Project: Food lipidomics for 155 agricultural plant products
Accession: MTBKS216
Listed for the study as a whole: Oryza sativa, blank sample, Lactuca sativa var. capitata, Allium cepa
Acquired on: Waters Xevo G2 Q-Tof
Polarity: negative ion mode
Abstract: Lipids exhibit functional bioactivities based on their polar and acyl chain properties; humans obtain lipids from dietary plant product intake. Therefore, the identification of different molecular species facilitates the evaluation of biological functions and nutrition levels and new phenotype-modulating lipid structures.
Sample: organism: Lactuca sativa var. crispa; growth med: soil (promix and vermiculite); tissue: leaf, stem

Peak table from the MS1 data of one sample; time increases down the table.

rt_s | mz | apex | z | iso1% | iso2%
3 | 221.846 | 5.1e2 | - | - | -
4 | 195.810 | 2.2e2 | - | - | -
5 | 124.054 | 3.0e2 | - | - | -
5 | 693.437 | 2.9e2 | - | - | -
5 | 100.934 | 2.7e2 | - | - | -
5 | 341.049 | 2.1e2 | - | - | -
5 | 253.000 | 2.3e2 | - | - | -
5 | 257.824 | 2.4e2 | - | - | -
6 | 132.871 | 3.9e2 | - | - | -
6 | 182.923 | 2.2e2 | - | - | -
6 | 221.841 | 5.5e2 | - | - | -
6 | 162.838 | 4.4e2 | - | - | -
6 | 261.891 | 1.9e2 | - | - | -
6 | 219.846 | 4.6e2 | - | - | -
7 | 210.948 | 6.9e2 | - | - | -
7 | 180.925 | 3.5e2 | - | - | -
7 | 137.011 | 2.4e2 | - | - | -
7 | 125.034 | 2.1e2 | - | - | -
7 | 211.952 | 2.0e2 | - | - | -
7 | 189.861 | 1.9e2 | - | - | -
7 | 276.739 | 2.6e2 | - | - | -
7 | 194.086 | 1.7e2 | - | - | -
7 | 162.842 | 2.8e2 | - | - | -
7 | 223.842 | 2.4e2 | - | - | -
8 | 178.978 | 3.9e2 | - | - | -
8 | 341.054 | 3.8e2 | - | - | -
8 | 160.842 | 3.7e2 | - | - | -
8 | 257.817 | 2.6e2 | - | - | -
8 | 324.718 | 2.2e2 | - | - | -
8 | 252.994 | 2.0e2 | - | - | -
8 | 320.716 | 2.6e2 | - | - | -
8 | 180.921 | 4.5e2 | - | - | -
9 | 197.812 | 3.1e2 | - | - | -
9 | 322.718 | 3.0e2 | - | - | -
9 | 162.986 | 2.5e2 | - | - | -
10 | 182.926 | 1.8e2 | - | - | -
10 | 257.823 | 2.1e2 | - | - | -
10 | 134.991 | 2.5e2 | - | - | -
10 | 671.460 | 2.3e2 | - | - | -
10 | 341.050 | 1.8e2 | - | - | -
10 | 141.871 | 1.7e2 | - | - | -
11 | 206.972 | 2.3e2 | - | - | -
11 | 276.744 | 2.0e2 | - | - | -
11 | 221.843 | 6.5e2 | - | - | -
11 | 134.864 | 5.6e2 | - | - | -
11 | 195.811 | 2.8e2 | - | - | -
11 | 219.849 | 7.3e2 | - | - | -
11 | 252.992 | 5.1e2 | - | - | -
12 | 182.923 | 3.2e2 | - | - | -
12 | 255.826 | 2.4e2 | - | - | -
12 | 106.044 | 1.8e2 | - | - | -
12 | 256.960 | 1.8e2 | - | - | -
12 | 299.002 | 1.8e2 | - | - | -
12 | 210.892 | 1.8e2 | - | - | -
12 | 134.867 | 4.7e2 | - | - | -
13 | 206.975 | 4.1e2 | - | - | -
13 | 180.924 | 3.9e2 | - | - | -
13 | 106.042 | 2.4e2 | - | - | -
13 | 144.882 | 2.0e2 | - | - | -
14 | 355.052 | 6.2e2 | - | - | -
14 | 176.840 | 2.6e2 | - | - | -
15 | 158.980 | 5.5e2 | - | - | -
15 | 428.172 | 3.7e2 | - | - | -
15 | 129.977 | 3.1e2 | - | - | -
15 | 373.151 | 2.2e2 | - | - | -
15 | 340.054 | 4.1e2 | - | - | -
15 | 149.047 | 3.8e2 | - | - | -
15 | 716.204 | 3.8e2 | - | - | -
15 | 144.885 | 2.5e2 | - | - | -
15 | 385.183 | 2.1e2 | - | - | -
15 | 128.964 | 2.0e2 | - | - | -
15 | 157.047 | 1.9e2 | - | - | -
15 | 503.156 | 1.7e2 | - | - | -
15 | 145.016 | 5.8e2 | - | - | -
15 | 128.959 | 4.0e2 | - | - | -
15 | 259.057 | 2.3e2 | - | - | -
15 | 275.041 | 2.0e2 | - | - | -
16 | 151.042 | 6.0e2 | - | - | -
16 | 433.205 | 3.9e2 | - | - | -
16 | 119.034 | 3.9e2 | - | - | -
16 | 410.125 | 3.4e2 | - | - | -
16 | 589.190 | 2.0e2 | - | - | -
16 | 213.094 | 5.5e2 | - | - | -
16 | 481.120 | 5.3e2 | - | - | -
16 | 325.107 | 3.7e2 | - | - | -
16 | 159.033 | 3.1e2 | - | - | -
16 | 129.982 | 1.7e2 | - | - | -
17 | 115.004 | 7.2e2 | - | - | -
17 | 421.208 | 7.0e2 | - | - | -
17 | 174.958 | 5.8e2 | - | - | -
17 | 353.073 | 4.7e2 | - | - | -
17 | 114.027 | 2.2e2 | - | - | -
18 | 431.194 | 7.2e2 | - | - | -
18 | 275.089 | 4.1e2 | - | - | -
18 | 143.999 | 3.9e2 | - | - | -
18 | 198.057 | 3.2e2 | - | - | -
18 | 401.164 | 2.8e2 | - | - | -
18 | 415.199 | 2.5e2 | - | - | -
18 | 127.004 | 2.0e2 | - | - | -
18 | 397.063 | 4.4e2 | - | - | -
